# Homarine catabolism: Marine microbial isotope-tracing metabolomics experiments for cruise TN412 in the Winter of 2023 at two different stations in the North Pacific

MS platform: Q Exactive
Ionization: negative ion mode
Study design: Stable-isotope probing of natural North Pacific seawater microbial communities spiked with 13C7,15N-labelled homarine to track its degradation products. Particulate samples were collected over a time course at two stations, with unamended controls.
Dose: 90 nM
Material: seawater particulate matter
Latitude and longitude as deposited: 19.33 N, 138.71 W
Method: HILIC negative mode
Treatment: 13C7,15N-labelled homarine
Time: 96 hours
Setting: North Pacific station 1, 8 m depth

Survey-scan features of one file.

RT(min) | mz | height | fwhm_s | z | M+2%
8.87 | 172.957 | 9.7e4 | 59 | - | -
8.87 | 242.078 | 4.9e4 | 10 | - | -
8.88 | 198.956 | 6.4e4 | 24 | - | -
8.90 | 201.089 | 5.8e4 | 27 | - | -
8.90 | 132.039 | 4.9e4 | 25 | - | -
8.90 | 61.006 | 4.8e4 | 7 | - | -
8.90 | 255.100 | 4.6e4 | 11 | - | -
8.93 | 215.069 | 4.6e4 | 11 | - | -
8.94 | 76.969 | 3.6e5 | 400 | - | -
8.94 | 218.105 | 5.3e4 | 31 | - | -
8.94 | 134.059 | 4.5e4 | 22 | - | -
8.96 | 214.081 | 1.5e5 | 32 | - | -
8.96 | 184.007 | 5.8e4 | 46 | - | -
8.99 | 154.947 | 5.2e4 | 63 | - | -
8.99 | 109.005 | 4.8e4 | 19 | - | -
9.00 | 138.030 | 9.7e4 | 28 | - | -
9.00 | 229.084 | 5.5e4 | 35 | - | -
9.00 | 123.030 | 5.3e4 | 23 | - | -
9.02 | 115.075 | 1.8e5 | 223 | - | -
9.02 | 190.022 | 7.6e4 | 10 | - | -
9.02 | 164.065 | 4.9e4 | 30 | - | -
9.04 | 151.039 | 1.1e5 | 14 | - | -
9.04 | 133.015 | 5.0e4 | 13 | - | -
9.05 | 125.071 | 5.1e4 | 35 | - | -
9.05 | 97.003 | 4.7e4 | 13 | - | -
9.05 | 115.014 | 4.5e4 | 14 | - | -
9.07 | 95.024 | 3.6e5 | 28 | - | -
9.07 | 138.066 | 2.9e5 | 13 | - | -
9.07 | 116.928 | 1.3e5 | 42 | - | -
9.07 | 96.008 | 9.7e4 | 7 | - | -
9.08 | 89.013 | 2.4e5 | 43 | - | -
9.08 | 152.046 | 1.4e5 | 17 | - | -
9.08 | 115.029 | 1.2e5 | 25 | - | -
9.08 | 230.105 | 9.6e4 | 13 | - | -
9.08 | 188.093 | 9.3e4 | 25 | - | -
9.08 | 200.057 | 8.2e4 | 16 | - | -
9.08 | 158.035 | 7.7e4 | 15 | - | -
9.08 | 223.074 | 7.1e4 | 15 | - | -
9.08 | 172.051 | 5.8e4 | 27 | - | -
9.08 | 241.085 | 5.2e4 | 35 | - | -
9.08 | 103.029 | 5.2e4 | 10 | - | -
9.08 | 83.032 | 5.1e4 | 13 | - | -
9.08 | 187.098 | 4.6e4 | 14 | - | -
9.10 | 133.040 | 1.9e5 | 26 | - | -
9.10 | 161.083 | 1.4e5 | 31 | - | -
9.10 | 169.051 | 8.9e4 | 11 | - | -
9.10 | 112.051 | 4.7e4 | 18 | - | -
9.14 | 158.046 | 1.1e5 | 31 | - | -
9.14 | 227.105 | 6.8e4 | 13 | - | -
9.14 | 205.073 | 6.7e4 | 27 | - | -
9.16 | 90.009 | 4.1e5 | 27 | - | -
9.16 | 156.056 | 1.1e5 | 9 | - | -
9.16 | 176.082 | 8.1e4 | 23 | - | -
9.16 | 215.094 | 4.6e4 | 35 | - | -
9.17 | 137.035 | 1.4e5 | 29 | - | -
9.17 | 176.046 | 5.1e4 | 11 | - | -
9.19 | 66.009 | 4.4e5 | 28 | - | -
9.19 | 84.019 | 1.3e5 | 6 | - | -
9.19 | 179.057 | 1.2e5 | 9 | - | -
9.19 | 113.035 | 1.1e5 | 28 | - | -
9.19 | 126.066 | 6.1e4 | 14 | - | -
9.19 | 141.066 | 6.1e4 | 12 | - | -
9.19 | 146.046 | 4.7e4 | 12 | - | -
9.19 | 149.054 | 4.7e4 | 17 | - | -
9.19 | 185.046 | 4.6e4 | 18 | - | -
9.19 | 178.073 | 4.5e4 | 26 | - | -
9.21 | 134.981 | 1.3e5 | 28 | - | -
9.21 | 93.045 | 7.1e4 | 26 | - | -
9.21 | 154.061 | 4.7e4 | 14 | - | -
9.22 | 61.996 | 4.4e5 | 33 | - | -
9.22 | 61.004 | 6.0e4 | 38 | - | -
9.22 | 218.068 | 4.7e4 | 16 | - | -
9.22 | 192.089 | 4.6e4 | 8 | - | -
9.25 | 102.055 | 1.3e5 | 126 | - | -
9.28 | 148.961 | 5.5e4 | 27 | - | -
9.28 | 337.906 | 4.7e4 | 17 | - | -
9.30 | 132.983 | 4.2e5 | 54 | - | -
9.30 | 61.017 | 1.9e5 | 9 | - | -
9.30 | 170.996 | 1.1e5 | 97 | - | -
9.30 | 134.960 | 1.0e5 | 20 | - | -
9.31 | 140.965 | 1.1e5 | 133 | - | -
9.31 | 95.975 | 8.7e4 | 38 | - | -
9.31 | 256.947 | 6.0e4 | 23 | - | -
9.33 | 116.071 | 1.7e5 | 8 | - | -
9.33 | 172.976 | 7.6e4 | 34 | - | -
9.34 | 191.975 | 6.3e4 | 41 | - | -
9.36 | 192.972 | 7.9e4 | 31 | - | -
9.37 | 190.974 | 1.6e5 | 37 | - | -
9.37 | 214.081 | 1.3e5 | 35 | - | -
9.39 | 76.003 | 5.2e4 | 8 | - | -
9.43 | 172.062 | 1.9e5 | 9 | - | -
9.43 | 119.060 | 1.7e5 | 22 | - | -
9.43 | 161.046 | 1.7e5 | 14 | - | -
9.43 | 185.083 | 1.5e5 | 7 | - | -
9.43 | 202.073 | 1.4e5 | 9 | - | -
9.43 | 173.046 | 1.4e5 | 8 | - | -
9.43 | 210.078 | 1.3e5 | 14 | - | -
9.43 | 213.089 | 1.3e5 | 17 | - | -
9.43 | 183.067 | 1.3e5 | 22 | - | -
9.43 | 216.089 | 1.2e5 | 24 | - | -
9.43 | 201.078 | 1.2e5 | 21 | - | -
9.43 | 203.094 | 1.1e5 | 5 | - | -
9.43 | 115.029 | 9.7e4 | 13 | - | -
9.43 | 178.062 | 8.5e4 | 7 | - | -
9.43 | 176.082 | 8.2e4 | 14 | - | -
9.43 | 255.100 | 7.7e4 | 23 | - | -
9.43 | 199.062 | 6.5e4 | 5 | - | -
9.43 | 147.056 | 6.2e4 | 5 | - | -
9.43 | 151.051 | 5.7e4 | 6 | - | -
9.43 | 180.077 | 5.3e4 | 43 | - | -
9.43 | 171.138 | 5.1e4 | 6 | - | -
9.43 | 187.073 | 4.9e4 | 9 | - | -
9.43 | 123.030 | 4.5e4 | 14 | - | -
9.45 | 176.057 | 6.4e4 | 8 | - | -
9.45 | 164.065 | 5.0e4 | 5 | - | -
9.47 | 151.025 | 1.8e5 | 14 | - | -
9.48 | 149.054 | 6.2e4 | 10 | - | -
9.48 | 256.236 | 4.9e4 | 28 | - | -
9.50 | 204.089 | 7.7e4 | 22 | - | -
9.50 | 117.045 | 7.5e4 | 22 | - | -
9.50 | 72.992 | 6.9e4 | 9 | - | -
9.51 | 254.882 | 9.8e4 | 31 | - | -
9.51 | 216.898 | 8.4e4 | 9 | - | -
9.51 | 194.900 | 5.9e4 | 11 | - | -
9.53 | 121.029 | 9.3e4 | 25 | - | -
9.53 | 63.999 | 7.4e4 | 47 | - | -
9.53 | 215.009 | 5.8e4 | 18 | - | -
9.53 | 182.047 | 4.6e4 | 11 | - | -
9.54 | 61.017 | 4.0e5 | 7 | - | -
9.56 | 305.680 | 1.0e5 | 22 | - | -
9.57 | 158.844 | 1.2e5 | 20 | - | -
9.57 | 303.682 | 1.2e5 | 33 | - | -
9.57 | 263.924 | 1.1e5 | 13 | - | -
9.57 | 202.820 | 9.5e4 | 18 | - | -
9.57 | 198.825 | 9.4e4 | 19 | - | -
9.57 | 260.812 | 9.1e4 | 18 | - | -
9.57 | 140.046 | 8.0e4 | 16 | - | -
9.57 | 242.105 | 7.3e4 | 17 | - | -
9.57 | 252.884 | 6.1e4 | 16 | - | -
9.59 | 108.019 | 2.9e5 | 4 | - | -
9.59 | 162.840 | 1.2e5 | 20 | - | -
9.59 | 135.030 | 8.2e4 | 22 | - | -
9.60 | 65.997 | 3.7e5 | 15 | - | -
9.62 | 160.842 | 2.3e5 | 20 | - | -
9.62 | 265.922 | 1.9e5 | 11 | - | -
9.62 | 322.727 | 1.1e5 | 16 | - | -
9.62 | 267.920 | 1.1e5 | 12 | - | -
9.62 | 138.906 | 9.7e4 | 28 | - | -
9.62 | 348.707 | 9.3e4 | 13 | - | -
9.64 | 200.823 | 1.7e5 | 18 | - | -
9.64 | 180.842 | 1.6e5 | 13 | - | -
9.64 | 178.844 | 1.6e5 | 14 | - | -
9.64 | 256.816 | 8.0e4 | 16 | - | -
9.64 | 169.098 | 7.0e4 | 26 | - | -
9.65 | 214.081 | 1.3e5 | 15 | - | -
9.65 | 61.027 | 8.7e4 | 38 | - | -
9.65 | 346.708 | 7.0e4 | 15 | - | -
9.65 | 110.024 | 6.0e4 | 10 | - | -
9.65 | 84.027 | 6.0e4 | 8 | - | -
9.67 | 61.115 | 1.8e5 | 28 | - | -
9.67 | 320.730 | 1.2e5 | 10 | - | -
9.67 | 428.633 | 7.4e4 | 10 | - | -
9.67 | 80.877 | 6.3e4 | 5 | - | -
9.68 | 67.029 | 2.3e5 | 12 | - | -
9.68 | 155.001 | 2.0e5 | 10 | - | -
9.68 | 111.019 | 1.3e5 | 40 | - | -
9.68 | 94.004 | 9.3e4 | 16 | - | -
9.68 | 139.050 | 8.8e4 | 20 | - | -
9.68 | 188.094 | 8.5e4 | 8 | - | -
9.68 | 151.062 | 8.2e4 | 22 | - | -
9.68 | 78.930 | 7.1e4 | 15 | - | -
9.68 | 129.091 | 6.9e4 | 34 | - | -
9.68 | 384.643 | 6.0e4 | 13 | - | -
9.68 | 292.005 | 5.6e4 | 20 | - | -
9.68 | 96.911 | 4.9e4 | 7 | - | -
9.70 | 300.685 | 2.9e5 | 32 | - | -
9.70 | 258.814 | 1.4e5 | 21 | - | -
9.70 | 84.019 | 1.3e5 | 10 | - | -
9.70 | 160.062 | 1.2e5 | 22 | - | -
9.70 | 268.732 | 1.2e5 | 14 | - | -
9.70 | 123.019 | 8.5e4 | 5 | - | -
9.70 | 307.679 | 7.5e4 | 33 | - | -
9.70 | 147.031 | 5.3e4 | 7 | - | -
9.72 | 134.035 | 4.6e5 | 7 | - | -
9.72 | 150.066 | 4.0e5 | 7 | - | -
9.72 | 90.970 | 2.6e5 | 41 | - | -
9.72 | 298.685 | 2.6e5 | 5 | - | -
9.72 | 292.691 | 2.3e5 | 7 | - | -
9.72 | 389.669 | 1.9e5 | 7 | - | -
9.72 | 119.024 | 1.9e5 | 7 | - | -
9.72 | 200.094 | 1.8e5 | 5 | - | -
9.72 | 391.667 | 1.7e5 | 3 | - | -
9.72 | 184.062 | 1.7e5 | 6 | - | -
9.72 | 135.067 | 1.6e5 | 5 | - | -
9.72 | 202.073 | 1.6e5 | 7 | - | -
9.72 | 94.040 | 1.2e5 | 4 | - | -
9.72 | 179.057 | 1.1e5 | 11 | - | -
9.72 | 174.078 | 1.1e5 | 12 | - | -
9.72 | 136.909 | 1.1e5 | 22 | - | -
9.72 | 166.062 | 9.3e4 | 27 | - | -
9.72 | 61.027 | 8.8e4 | 27 | - | -
9.72 | 176.057 | 8.4e4 | 5 | - | -
9.72 | 114.055 | 8.0e4 | 10 | - | -
9.72 | 176.082 | 7.6e4 | 22 | - | -
9.72 | 80.929 | 7.6e4 | 20 | - | -
9.72 | 137.046 | 7.3e4 | 5 | - | -
9.72 | 224.763 | 6.2e4 | 8 | - | -
9.73 | 61.001 | 4.7e5 | 38 | - | -
9.73 | 84.008 | 9.0e4 | 15 | - | -
9.73 | 76.987 | 8.5e4 | 11 | - | -
9.75 | 61.001 | 4.5e5 | 20 | - | -
9.75 | 80.930 | 9.4e4 | 20 | - | -
9.75 | 177.869 | 7.7e4 | 13 | - | -
9.76 | 196.897 | 7.8e4 | 30 | - | -
9.76 | 80.903 | 7.5e4 | 13 | - | -
9.76 | 252.884 | 6.3e4 | 9 | - | -
9.76 | 256.236 | 4.8e4 | 9 | - | -
9.78 | 95.979 | 1.6e5 | 306 | - | -
9.78 | 216.898 | 6.6e4 | 8 | - | -
9.79 | 184.007 | 5.1e4 | 5 | - | -
9.81 | 308.676 | 3.4e5 | 33 | - | -
9.81 | 75.993 | 2.7e5 | 90 | - | -
9.81 | 222.765 | 8.6e4 | 22 | - | -
9.82 | 91.021 | 1.9e5 | 86 | - | -
9.82 | 310.675 | 1.1e5 | 27 | - | -
9.82 | 194.900 | 8.1e4 | 12 | - | -
9.82 | 220.894 | 5.1e4 | 9 | - | -
9.84 | 218.896 | 1.2e5 | 27 | - | -
9.85 | 301.684 | 8.9e4 | 12 | - | -
9.85 | 72.008 | 4.5e4 | 59 | - | -
9.87 | 110.035 | 4.1e5 | 14 | - | -
9.87 | 65.997 | 3.8e5 | 14 | - | -
9.87 | 124.051 | 3.4e5 | 14 | - | -
9.87 | 104.024 | 1.3e5 | 13 | - | -
9.87 | 166.062 | 1.0e5 | 11 | - | -
9.87 | 92.032 | 9.3e4 | 14 | - | -
9.87 | 79.029 | 8.4e4 | 14 | - | -
9.87 | 151.062 | 8.3e4 | 12 | - | -
9.87 | 94.913 | 7.6e4 | 14 | - | -
9.87 | 127.050 | 7.1e4 | 23 | - | -
9.87 | 143.035 | 6.9e4 | 10 | - | -
9.87 | 132.019 | 6.4e4 | 14 | - | -
9.87 | 159.031 | 6.3e4 | 14 | - | -
9.87 | 84.044 | 6.1e4 | 12 | - | -
9.87 | 96.911 | 6.0e4 | 14 | - | -
9.87 | 154.061 | 6.0e4 | 13 | - | -
9.87 | 158.055 | 5.4e4 | 12 | - | -
9.87 | 115.014 | 4.7e4 | 12 | - | -
9.89 | 80.964 | 4.0e5 | 64 | - | -
9.89 | 99.019 | 1.4e5 | 16 | - | -
9.89 | 139.050 | 8.2e4 | 12 | - | -
9.89 | 95.060 | 7.8e4 | 12 | - | -
9.89 | 122.071 | 5.3e4 | 12 | - | -
9.90 | 76.987 | 1.3e5 | 9 | - | -
9.90 | 214.081 | 1.2e5 | 25 | - | -
9.90 | 176.057 | 5.0e4 | 10 | - | -
9.92 | 111.055 | 3.3e5 | 14 | - | -
9.92 | 61.017 | 2.7e5 | 7 | - | -
9.92 | 86.024 | 2.5e5 | 16 | - | -
9.92 | 119.035 | 6.2e4 | 12 | - | -
9.92 | 242.105 | 5.9e4 | 9 | - | -
9.92 | 128.034 | 5.0e4 | 13 | - | -
9.93 | 184.062 | 1.2e5 | 17 | - | -
9.93 | 204.089 | 7.1e4 | 14 | - | -
9.93 | 135.019 | 4.8e4 | 10 | - | -
9.95 | 61.002 | 1.9e5 | 6 | - | -
9.95 | 134.981 | 1.5e5 | 31 | - | -
9.96 | 157.051 | 4.7e5 | 13 | - | -
9.96 | 147.067 | 3.5e5 | 14 | - | -
9.96 | 76.990 | 3.4e5 | 97 | - | -
9.96 | 95.024 | 3.3e5 | 14 | - | -
9.96 | 189.078 | 2.0e5 | 15 | - | -
9.96 | 173.083 | 2.0e5 | 15 | - | -
9.96 | 200.094 | 1.7e5 | 7 | - | -
9.96 | 108.056 | 1.6e5 | 14 | - | -
9.96 | 146.035 | 1.5e5 | 6 | - | -
9.96 | 135.067 | 1.4e5 | 9 | - | -
9.96 | 94.040 | 1.3e5 | 5 | - | -
9.96 | 185.083 | 1.1e5 | 10 | - | -
9.96 | 98.035 | 1.0e5 | 12 | - | -
9.96 | 179.057 | 9.2e4 | 13 | - | -
9.96 | 117.020 | 7.5e4 | 24 | - | -
9.96 | 188.094 | 7.2e4 | 13 | - | -
9.96 | 188.057 | 6.9e4 | 12 | - | -
9.96 | 239.105 | 6.8e4 | 17 | - | -
9.96 | 200.057 | 6.6e4 | 13 | - | -
9.96 | 191.057 | 6.5e4 | 28 | - | -
9.96 | 155.036 | 5.9e4 | 12 | - | -
9.96 | 148.961 | 5.5e4 | 28 | - | -
9.96 | 117.045 | 5.4e4 | 13 | - | -
9.96 | 205.073 | 5.4e4 | 14 | - | -
9.96 | 158.035 | 5.2e4 | 16 | - | -
9.96 | 230.105 | 5.2e4 | 9 | - | -
9.96 | 137.071 | 5.1e4 | 9 | - | -
9.96 | 229.085 | 5.0e4 | 10 | - | -
9.96 | 125.071 | 4.9e4 | 7 | - | -
9.96 | 176.046 | 4.9e4 | 12 | - | -
9.96 | 241.084 | 4.8e4 | 7 | - | -
9.98 | 159.067 | 3.8e5 | 14 | - | -
9.98 | 186.078 | 3.3e5 | 13 | - | -
9.98 | 138.066 | 2.7e5 | 14 | - | -
9.98 | 96.056 | 2.6e5 | 13 | - | -
9.98 | 162.067 | 2.6e5 | 14 | - | -
9.98 | 108.019 | 2.5e5 | 10 | - | -
9.98 | 146.071 | 2.5e5 | 13 | - | -
9.98 | 121.040 | 2.4e5 | 12 | - | -
9.98 | 149.046 | 2.3e5 | 12 | - | -
9.98 | 172.062 | 1.9e5 | 13 | - | -
9.98 | 133.040 | 1.7e5 | 15 | - | -
9.98 | 89.013 | 1.6e5 | 19 | - | -
9.98 | 135.055 | 1.5e5 | 15 | - | -
9.98 | 161.046 | 1.5e5 | 16 | - | -
9.98 | 165.078 | 1.3e5 | 8 | - | -
9.98 | 213.089 | 1.2e5 | 7 | - | -
9.98 | 201.078 | 1.2e5 | 10 | - | -
9.98 | 174.078 | 1.1e5 | 13 | - | -
9.98 | 140.046 | 1.0e5 | 10 | - | -
9.98 | 164.082 | 9.7e4 | 18 | - | -
9.98 | 210.078 | 9.3e4 | 17 | - | -
9.98 | 191.093 | 8.4e4 | 15 | - | -
9.98 | 178.062 | 8.2e4 | 10 | - | -
9.98 | 158.072 | 8.1e4 | 14 | - | -
9.98 | 147.030 | 7.6e4 | 8 | - | -
9.98 | 115.029 | 7.3e4 | 10 | - | -
9.98 | 169.051 | 6.6e4 | 14 | - | -
9.98 | 138.019 | 6.1e4 | 18 | - | -
9.98 | 112.039 | 6.0e4 | 12 | - | -
9.98 | 199.062 | 5.4e4 | 24 | - | -
9.98 | 199.073 | 5.4e4 | 15 | - | -
10.01 | 76.003 | 4.8e4 | 15 | - | -
10.01 | 61.010 | 4.5e4 | 5 | - | -
10.03 | 134.960 | 8.9e4 | 31 | - | -
10.03 | 210.059 | 6.6e4 | 18 | - | -
10.04 | 156.000 | 6.7e4 | 19 | - | -
10.04 | 198.956 | 5.9e4 | 20 | - | -
10.06 | 190.974 | 2.4e5 | 26 | - | -
10.06 | 140.965 | 1.0e5 | 24 | - | -
10.09 | 61.036 | 7.8e4 | 21 | - | -
10.10 | 103.998 | 7.4e4 | 40 | - | -
10.10 | 61.005 | 7.3e4 | 4 | - | -
10.12 | 268.071 | 5.2e4 | 17 | - | -
10.13 | 61.017 | 1.6e5 | 5 | - | -
10.13 | 230.105 | 7.6e4 | 5 | - | -
10.13 | 256.947 | 6.6e4 | 23 | - | -
10.13 | 116.928 | 6.0e4 | 19 | - | -
10.13 | 215.010 | 5.1e4 | 61 | - | -
10.15 | 133.984 | 1.4e5 | 28 | - | -
10.15 | 192.972 | 1.1e5 | 24 | - | -
10.15 | 172.976 | 8.9e4 | 22 | - | -
10.15 | 61.004 | 6.4e4 | 12 | - | -
10.16 | 262.728 | 1.4e5 | 8 | - | -
10.16 | 256.735 | 5.7e4 | 7 | - | -
10.18 | 155.001 | 2.6e5 | 25 | - | -
10.18 | 260.731 | 2.0e5 | 8 | - | -
10.18 | 258.733 | 1.5e5 | 9 | - | -
10.18 | 214.081 | 1.0e5 | 19 | - | -
10.18 | 191.975 | 9.2e4 | 25 | - | -
10.19 | 212.786 | 1.1e5 | 9 | - | -
10.22 | 197.808 | 2.7e5 | 3 | - | -
10.22 | 218.778 | 8.9e4 | 14 | - | -
10.22 | 61.004 | 7.3e4 | 4 | - | -
10.22 | 122.054 | 4.9e4 | 7 | - | -
10.24 | 61.027 | 5.6e4 | 8 | - | -
10.25 | 214.783 | 2.2e5 | 12 | - | -
10.25 | 216.780 | 1.8e5 | 11 | - | -
10.27 | 180.066 | 9.7e4 | 18 | - | -
10.29 | 187.097 | 5.8e4 | 9 | - | -
10.32 | 208.941 | 5.5e4 | 19 | - | -
10.33 | 168.836 | 3.7e5 | 26 | - | -
10.33 | 172.830 | 3.5e5 | 22 | - | -
10.33 | 61.001 | 2.6e5 | 7 | - | -
10.33 | 150.950 | 1.1e5 | 19 | - | -
10.33 | 244.083 | 9.8e4 | 10 | - | -
10.33 | 214.081 | 9.5e4 | 23 | - | -
10.33 | 210.938 | 4.8e4 | 14 | - | -
10.35 | 121.028 | 8.2e4 | 40 | - | -
10.38 | 61.017 | 1.6e5 | 7 | - | -
10.38 | 174.828 | 1.6e5 | 21 | - | -
10.38 | 152.947 | 8.1e4 | 17 | - | -
10.38 | 176.825 | 5.5e4 | 27 | - | -
10.38 | 228.904 | 5.1e4 | 24 | - | -
10.40 | 197.808 | 4.5e5 | 4 | - | -
10.40 | 195.810 | 3.5e5 | 4 | - | -
10.40 | 199.805 | 1.9e5 | 4 | - | -
10.41 | 132.867 | 6.8e4 | 52 | - | -
10.41 | 134.864 | 6.3e4 | 19 | - | -
10.43 | 136.877 | 8.8e4 | 11 | - | -
10.43 | 138.874 | 8.2e4 | 15 | - | -
10.43 | 61.017 | 7.4e4 | 6 | - | -
10.43 | 226.907 | 5.4e4 | 20 | - | -
10.43 | 167.836 | 4.6e4 | 15 | - | -
10.44 | 79.029 | 5.9e4 | 17 | - | -
10.44 | 169.833 | 5.7e4 | 11 | - | -
10.46 | 135.030 | 9.8e4 | 18 | - | -
10.46 | 150.030 | 7.4e4 | 12 | - | -
10.46 | 107.037 | 7.1e4 | 7 | - | -
10.46 | 142.040 | 7.0e4 | 21 | - | -
10.46 | 136.891 | 6.8e4 | 19 | - | -
10.46 | 76.003 | 6.7e4 | 12 | - | -
10.46 | 155.036 | 6.3e4 | 18 | - | -
